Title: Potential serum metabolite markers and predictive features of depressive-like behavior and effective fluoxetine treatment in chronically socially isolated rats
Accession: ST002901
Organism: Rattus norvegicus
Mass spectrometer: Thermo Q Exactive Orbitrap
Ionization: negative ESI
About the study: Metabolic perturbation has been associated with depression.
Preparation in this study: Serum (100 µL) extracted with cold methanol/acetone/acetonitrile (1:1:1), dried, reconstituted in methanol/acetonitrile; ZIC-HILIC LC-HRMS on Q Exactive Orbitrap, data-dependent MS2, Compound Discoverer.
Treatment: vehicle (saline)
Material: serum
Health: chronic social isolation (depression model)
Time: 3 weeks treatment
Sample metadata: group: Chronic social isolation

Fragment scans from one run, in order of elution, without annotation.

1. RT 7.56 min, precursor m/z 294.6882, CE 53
78.9192 100
80.9173 51
294.6886 36

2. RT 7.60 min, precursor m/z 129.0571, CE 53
63.0299 42
66.0827 45
78.5288 36
114.4197 46
124.5118 42
129.0573 100

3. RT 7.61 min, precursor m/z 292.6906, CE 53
78.9193 100
80.9172 5
91.9753 3
292.6913 26

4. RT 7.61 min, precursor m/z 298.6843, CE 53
80.9172 100
298.6847 21

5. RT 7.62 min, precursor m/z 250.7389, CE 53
78.9193 100
80.9173 79
91.9766 7
172.0125 6
250.7389 43

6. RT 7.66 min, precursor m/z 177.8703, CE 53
51.1408 13
51.5769 10
52.8710 11
78.9192 97
80.9173 100
85.2411 12
95.5965 12

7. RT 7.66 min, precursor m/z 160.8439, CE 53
73.0298 6
78.9193 94
80.9173 100
91.1038 7
91.9749 11
126.8987 6

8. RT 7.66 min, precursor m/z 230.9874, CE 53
78.9193 100
91.9750 17
111.0365 10
151.0408 27

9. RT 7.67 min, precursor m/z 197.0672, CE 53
78.0041 90
96.1323 100
102.9353 100
151.8692 99

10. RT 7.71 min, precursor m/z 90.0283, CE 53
55.8233 3
79.6111 3
90.0285 100

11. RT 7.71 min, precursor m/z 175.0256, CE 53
55.8468 22
73.1746 23
80.3888 22
87.0093 100
89.2000 22
91.9724 24

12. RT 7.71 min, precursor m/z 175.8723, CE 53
51.6644 4
59.9605 4
61.6448 4
61.8612 4
69.7755 5
73.1536 4
78.9192 100
79.2281 5
86.2145 5
91.2681 4
147.5752 5

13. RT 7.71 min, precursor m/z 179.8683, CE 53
64.1402 6
80.9172 100
120.4916 7
134.5915 6

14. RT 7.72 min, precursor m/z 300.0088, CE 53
78.9192 100
80.9173 19
91.9735 9
222.8979 5
241.1524 5

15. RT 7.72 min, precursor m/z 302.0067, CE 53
57.1726 4
58.2187 4
67.3484 5
80.9173 100
81.8853 4
96.5162 5
99.6449 5
101.0189 4

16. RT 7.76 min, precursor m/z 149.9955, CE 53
52.7262 39
59.1143 48
68.1312 46
80.4010 42
83.4052 41
91.9766 74
103.7071 45
106.0059 69
133.7448 55
149.9958 100

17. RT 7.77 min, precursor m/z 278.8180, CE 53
80.9172 100
113.1493 30
166.1362 30
190.0496 31
244.0476 35
263.7122 33

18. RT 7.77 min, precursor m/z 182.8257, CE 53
60.9929 4
69.8771 4
78.9193 100
80.9173 92
85.9636 4
91.9743 9
182.8256 40

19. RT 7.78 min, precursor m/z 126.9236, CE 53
54.2173 11
71.5670 13
80.9173 100
85.5283 14

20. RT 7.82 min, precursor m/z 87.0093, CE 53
54.5863 15
56.0472 19
66.8672 15
87.0094 100

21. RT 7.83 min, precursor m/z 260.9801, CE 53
63.1704 19
66.1496 18
78.9191 37
80.9173 100
91.9751 35

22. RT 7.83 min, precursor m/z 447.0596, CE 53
78.9193 5
80.9173 100
91.9741 7
192.8931 6
212.8281 5
365.1388 6

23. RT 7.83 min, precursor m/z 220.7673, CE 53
53.0685 6
76.9703 9
78.9192 100
91.9744 19
138.1033 6
220.7674 63

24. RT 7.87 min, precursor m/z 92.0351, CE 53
50.9468 10
54.0382 10
58.9731 12
92.0354 100

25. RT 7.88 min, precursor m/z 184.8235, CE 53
80.7831 90
80.9174 100
92.6696 94

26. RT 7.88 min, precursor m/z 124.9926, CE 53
79.9577 100
94.9817 21
106.9822 6
124.9927 60

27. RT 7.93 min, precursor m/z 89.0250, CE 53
71.0139 3
87.0092 2
89.0250 100

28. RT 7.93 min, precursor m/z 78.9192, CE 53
64.0127 1
73.9018 1
78.9191 100

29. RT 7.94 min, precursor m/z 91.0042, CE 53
54.3403 95
67.4404 94
87.9484 100

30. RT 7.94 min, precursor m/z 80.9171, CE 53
80.8687 1
80.9172 100

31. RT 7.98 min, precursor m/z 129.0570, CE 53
69.9767 59
73.9800 51
84.9439 58
88.0226 53
129.0573 100

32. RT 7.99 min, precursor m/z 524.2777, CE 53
62.9639 5
78.9594 100
91.9736 5
140.0132 7
158.8813 3
168.0207 3
174.9300 3
196.0385 5
327.2309 4
524.2780 72

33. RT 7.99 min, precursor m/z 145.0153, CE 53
83.0507 100
101.0251 94
106.8968 92
139.0264 73

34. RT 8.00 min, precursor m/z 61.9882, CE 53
61.9883 100

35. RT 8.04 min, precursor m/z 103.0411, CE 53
57.0344 51
59.0136 84
73.0296 50
103.0410 100

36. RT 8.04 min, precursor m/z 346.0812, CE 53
60.9955 30
64.9635 33
79.9578 82
91.9745 100
124.9928 56
137.9814 38

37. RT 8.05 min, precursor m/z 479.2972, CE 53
57.0304 3
78.9593 100
91.9743 14
140.0126 5
151.9227 3
152.9963 3
191.8181 4
196.0383 4
281.2486 10
282.2518 45
331.2444 4
336.3882 3
435.5151 3
479.2971 96

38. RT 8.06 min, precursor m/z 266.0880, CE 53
50.0229 69
53.0642 79
91.9765 94
151.2002 86
228.0153 100

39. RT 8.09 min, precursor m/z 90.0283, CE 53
57.7371 2
72.0169 3
90.0284 100

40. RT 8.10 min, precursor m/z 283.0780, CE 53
52.9685 23
61.9883 69
91.9752 100
168.1010 33

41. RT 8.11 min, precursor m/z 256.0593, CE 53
64.0793 71
91.9736 100
99.9580 95
117.9130 83

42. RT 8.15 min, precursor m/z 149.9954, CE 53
51.2110 24
67.2884 27
71.7309 23
91.9744 100
96.7137 31
106.0060 35
128.3620 30
147.6831 33
149.9952 72

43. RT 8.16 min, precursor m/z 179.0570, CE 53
57.9755 95
59.0137 96
75.0091 75
78.9193 50
80.9172 68
91.9729 100
91.9780 69
143.1733 41

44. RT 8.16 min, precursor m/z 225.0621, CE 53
52.2972 73
52.8036 79
64.5386 80
96.7161 95
118.7078 85
123.3796 95
123.9013 84
126.4888 96
128.2874 100
137.3000 77
145.7389 86
167.7041 89
169.4313 93

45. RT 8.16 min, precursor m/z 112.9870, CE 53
60.1348 19
65.2246 17
68.9959 100
71.5732 19
74.2111 18
77.3471 18
78.4886 19
80.6623 17
100.2441 21

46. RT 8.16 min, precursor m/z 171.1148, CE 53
56.9221 18
91.9734 21
132.0565 23
153.1043 100
171.1152 81

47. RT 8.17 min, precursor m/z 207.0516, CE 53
58.1515 30
59.0482 30
87.0095 100

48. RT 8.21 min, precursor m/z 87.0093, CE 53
51.5770 24
55.2036 28
81.5705 28
87.0094 100

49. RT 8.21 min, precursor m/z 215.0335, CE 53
57.4680 26
63.0041 28
80.3852 30
81.2224 28
91.9773 100
176.3490 35
183.5824 35
194.0949 38

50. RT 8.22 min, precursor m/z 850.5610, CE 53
59.0139 5
78.9594 88
84.0686 4
255.2331 22
279.2344 12
571.4035 6
670.6759 6
693.9846 5
790.5412 57
850.5605 100

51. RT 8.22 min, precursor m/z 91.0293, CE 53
56.4574 15
64.4645 15
67.6497 19
91.0295 100

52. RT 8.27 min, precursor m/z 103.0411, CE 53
59.0137 33
64.0866 19
72.9932 100
75.0090 60

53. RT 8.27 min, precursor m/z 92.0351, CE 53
53.3730 11
63.5284 11
92.0351 100

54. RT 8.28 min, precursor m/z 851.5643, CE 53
78.9593 73
91.9758 36
99.9669 8
249.9526 9
255.2335 14
572.7250 9
656.7285 10
698.6822 11
791.5474 55
851.5660 100

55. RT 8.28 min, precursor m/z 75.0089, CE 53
51.3095 15
51.9406 12
52.2964 12
55.5773 13
58.3783 12
68.2369 13
73.4000 15
75.0089 100

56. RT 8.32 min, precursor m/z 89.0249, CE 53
71.0139 3
87.0091 2
89.0250 100

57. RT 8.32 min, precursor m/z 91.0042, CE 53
61.4888 93
80.6201 100

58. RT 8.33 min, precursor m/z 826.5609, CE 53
78.9594 100
91.9750 5
92.0682 7
99.1319 4
168.0437 4
247.8786 4
255.2325 6
279.2329 41
281.2480 28
288.2668 4
305.2468 6
368.7482 5
768.5534 54
778.3250 4

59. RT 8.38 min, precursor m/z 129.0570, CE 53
51.3168 71
55.2886 82
59.3338 82
60.4401 81
64.8783 76
84.9438 94
93.2838 97
105.0724 92
112.6947 100

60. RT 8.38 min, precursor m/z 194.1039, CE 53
50.0124 55
52.0662 67
77.0171 76
81.9442 84
156.1184 86
185.0121 100

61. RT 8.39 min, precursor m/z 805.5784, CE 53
78.9594 100
91.9744 27
103.8583 8
255.2334 30
256.2371 17
281.2485 39
282.2516 22
290.0860 11
615.1693 9
626.0748 10
674.2203 13
745.5580 30
805.5787 90

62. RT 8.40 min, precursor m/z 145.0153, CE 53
53.0218 38
53.5015 37
91.9717 87
91.9777 100
126.5391 39
127.4418 52

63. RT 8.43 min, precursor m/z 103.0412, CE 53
57.0344 60
59.0137 100
73.0296 32
103.0411 98

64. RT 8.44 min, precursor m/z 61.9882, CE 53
61.9882 100

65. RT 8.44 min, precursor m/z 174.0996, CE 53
75.0130 63
91.9764 9
134.9997 7
153.8534 7
156.0767 100
174.1000 71

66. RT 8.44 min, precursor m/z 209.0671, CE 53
59.0137 63
59.4196 50
62.1420 64
74.4995 53
75.4278 63
79.7858 62
91.9732 100
114.5490 57
119.6935 63
178.3378 71

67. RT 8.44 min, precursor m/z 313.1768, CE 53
72.0089 12
96.1263 10
147.0466 39
164.0727 100
221.9982 11

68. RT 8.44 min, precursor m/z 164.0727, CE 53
72.0093 29
85.7133 12
91.9743 58
120.2609 11
132.6221 15
148.0497 100

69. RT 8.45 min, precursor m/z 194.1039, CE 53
91.9731 100
116.1361 80
122.0033 78
174.0568 75

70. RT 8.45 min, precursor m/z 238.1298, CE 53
51.8960 8
61.0002 9
61.0585 10
79.9576 100
89.0252 25
124.0087 69

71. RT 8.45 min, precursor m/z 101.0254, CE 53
62.9003 79
68.5480 75
73.0297 97
101.0255 100

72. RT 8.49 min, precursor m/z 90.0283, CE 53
72.0172 3
73.0677 3
74.0388 2
90.0285 100

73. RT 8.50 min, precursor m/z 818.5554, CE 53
61.9883 13
78.9594 100
91.9729 13
97.1190 9
154.1507 9
171.1034 11
255.2337 27
256.2359 20
277.2178 15
317.0535 10
355.8038 12
463.5351 11
759.5411 58

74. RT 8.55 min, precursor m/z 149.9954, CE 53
50.7051 40
52.1260 42
63.6300 49
65.6993 43
91.0755 48
106.0059 100
149.9958 90

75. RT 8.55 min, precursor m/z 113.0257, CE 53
57.0344 32
68.9958 84
85.0301 100
91.9751 35
113.0257 25

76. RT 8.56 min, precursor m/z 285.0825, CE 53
52.1818 35
71.5421 41
75.1661 40
91.5588 44
105.0207 100
129.8608 38
177.7164 40
262.5292 40
264.5051 47

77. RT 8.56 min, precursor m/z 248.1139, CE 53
52.1257 80
63.4205 83
106.5851 97
114.4003 100

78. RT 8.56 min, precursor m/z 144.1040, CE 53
50.6368 84
60.2133 73
61.7134 67
77.8012 75
79.6425 90
91.2597 91
92.9649 84
97.0757 100
98.3873 89
101.3947 83

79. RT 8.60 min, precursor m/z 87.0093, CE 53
65.0788 15
71.2958 12
78.8437 13
87.0094 100

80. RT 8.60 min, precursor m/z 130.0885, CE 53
53.7380 1
57.0486 1
86.2029 1
89.3296 1
100.8139 1
130.0886 100

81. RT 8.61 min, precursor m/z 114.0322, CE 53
59.0250 10
60.0301 2
71.0253 29
91.9755 3
114.0323 100

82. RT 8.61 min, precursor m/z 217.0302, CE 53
57.8068 69
80.1140 77
106.9914 100
154.3616 81
198.7964 80

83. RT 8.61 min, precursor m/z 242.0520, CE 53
55.4402 25
61.9882 100
75.3274 20
104.3426 27
120.8299 24
128.5793 23
140.3406 27
141.4160 27
150.5107 25
156.4305 25
188.5318 28

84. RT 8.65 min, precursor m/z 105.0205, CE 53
59.0136 19
65.9824 3
72.9932 38
75.0089 32
105.0205 100

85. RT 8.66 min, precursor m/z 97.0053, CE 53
68.0565 1
97.0054 100

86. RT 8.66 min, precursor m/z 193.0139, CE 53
53.9938 69
63.2574 86
66.1132 85
66.2625 96
75.3395 80
77.1401 83
90.4843 84
104.3433 100

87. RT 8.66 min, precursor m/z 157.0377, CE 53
66.9424 27
81.8888 29
97.0052 41
99.0098 100
114.0321 31
116.0368 77

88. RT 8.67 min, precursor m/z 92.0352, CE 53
51.8817 14
73.5328 18
78.1373 17
92.0353 100

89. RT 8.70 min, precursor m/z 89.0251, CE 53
71.0139 3
87.0093 2
89.0251 100

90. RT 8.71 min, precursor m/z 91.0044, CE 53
55.5641 100
71.8378 97
88.3091 99

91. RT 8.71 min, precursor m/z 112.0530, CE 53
50.9257 2
56.0277 3
63.9675 3
70.0892 3
94.9562 3
112.0531 100
